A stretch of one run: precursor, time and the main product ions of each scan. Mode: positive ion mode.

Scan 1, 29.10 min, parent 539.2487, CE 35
strong (>30%): 189.1697 197.1368 207.1553 273.1237 291.0695 455.1824
medium (5-30%): 179.2120 208.1380 255.1923 274.2390 456.3065 481.0585 495.2230 520.9504

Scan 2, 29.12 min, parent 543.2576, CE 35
strong (>30%): 191.2303 201.2556 211.2097 275.2146 459.2142
medium (5-30%): 181.1505 196.1772 209.2030 210.1697 295.0610 449.0385 485.2639 499.2575 524.7320

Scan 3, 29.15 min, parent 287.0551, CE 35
strong (>30%): 153.0476 269.2399
medium (5-30%): 137.0896 161.1519 203.1458 219.1434 227.1581 241.1389 245.0134 245.9633 255.1841 259.1779
weak (<5%): 188.1481 231.1398

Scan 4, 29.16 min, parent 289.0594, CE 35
strong (>30%): 153.0520 271.1830
medium (5-30%): 137.1590 139.1625 154.1683 163.0561 181.2020 205.1359 221.1192 231.0480 243.1642 247.0807 247.9706 253.1026

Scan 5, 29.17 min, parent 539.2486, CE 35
strong (>30%): 189.2331 197.2401 207.2220 273.2097 291.2537 455.3296
medium (5-30%): 179.1512 215.0964 217.0649 437.0997 454.6860 481.2650 495.2178 521.2218

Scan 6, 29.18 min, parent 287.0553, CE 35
strong (>30%): 153.0461 269.0660
medium (5-30%): 137.1233 154.1599 161.1758 227.1437 231.1200 241.2296 242.2847 245.0456 246.9488 255.0573 268.3067 270.1228

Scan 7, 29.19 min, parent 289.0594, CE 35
strong (>30%): 153.0665 271.1382
medium (5-30%): 137.0140 154.1060 163.1597 171.1637 179.0992 243.1985 247.1133 248.0447 253.0080 261.1135 269.0632
weak (<5%): 221.0303

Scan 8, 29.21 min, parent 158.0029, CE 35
strong (>30%): 117.0150
medium (5-30%): 106.9730

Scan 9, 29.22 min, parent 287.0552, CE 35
strong (>30%): 153.1108 269.1883
medium (5-30%): 161.1655 227.0972 241.1291 243.1922 245.0101 245.9891 246.9034 255.2303 258.1966 259.0999 267.0069 268.1615

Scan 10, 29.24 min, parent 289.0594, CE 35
strong (>30%): 153.0944 163.1554 271.1323
medium (5-30%): 137.1767 154.1294 171.1721 205.1497 221.2238 231.1136 243.1045 247.1698 247.9199 253.1346 261.2656

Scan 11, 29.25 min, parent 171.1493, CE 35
strong (>30%): 130.1400 149.9532 153.0882
medium (5-30%): 89.8691 97.0951 101.1111 109.0536 125.0048 139.1013 140.9412 143.1883 151.0849 156.0736 161.8837

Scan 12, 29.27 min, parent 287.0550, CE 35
strong (>30%): 153.1089 268.3080 269.1730
medium (5-30%): 113.1499 161.1490 176.9289 241.1847 242.1575 243.1310 245.0964 245.8893 246.9588 255.1090 270.1210

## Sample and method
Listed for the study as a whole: Physcomitrium patens, blank sample
MS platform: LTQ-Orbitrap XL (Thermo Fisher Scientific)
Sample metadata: organism: Physcomitrium patens; tissue: gametophore; strain: Gransden; treatment: 18O treatment
Dataset: Physcomitrella patens metabolite analysis using stable isotopes
